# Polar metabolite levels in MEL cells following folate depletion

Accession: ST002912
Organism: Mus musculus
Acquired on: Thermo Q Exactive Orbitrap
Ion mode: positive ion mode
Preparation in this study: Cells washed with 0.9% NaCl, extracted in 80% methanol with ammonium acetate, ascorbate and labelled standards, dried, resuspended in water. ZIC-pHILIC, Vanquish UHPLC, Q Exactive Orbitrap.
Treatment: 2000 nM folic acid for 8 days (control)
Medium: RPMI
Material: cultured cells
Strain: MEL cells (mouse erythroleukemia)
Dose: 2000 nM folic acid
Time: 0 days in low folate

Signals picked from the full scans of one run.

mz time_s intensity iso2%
370.354 97 1.6e5 -
539.522 97 1.5e5 -
353.305 97 1.5e5 -
300.217 97 1.3e5 -
504.702 98 8.5e4 -
82.731 99 7.4e5 -
860.614 99 7.3e5 -
89.842 99 7.2e5 -
91.743 99 6.6e5 -
86.951 99 6.4e5 -
87.287 99 5.6e5 -
83.067 99 5.3e5 -
740.557 99 4.8e5 -
89.618 99 4.6e5 -
84.731 99 4.5e5 -
826.593 99 4.3e5 -
684.201 99 4.0e5 -
702.212 99 4.0e5 -
92.508 99 3.6e5 -
86.727 99 3.6e5 -
78.503 99 3.5e5 -
92.732 99 3.3e5 -
90.066 99 3.2e5 -
715.510 99 3.0e5 -
82.728 99 2.7e5 -
87.063 99 2.7e5 -
87.621 99 2.6e5 -
524.708 99 2.2e5 -
518.390 99 2.2e5 -
533.718 99 1.7e5 -
490.025 99 1.7e5 -
430.376 99 6.1e4 -
549.062 99 5.8e4 -
794.566 100 6.6e5 -
804.608 100 6.6e5 -
84.061 100 6.5e5 -
78.503 100 5.8e5 -
824.579 100 5.7e5 -
816.639 100 5.2e5 -
184.073 100 5.2e5 -
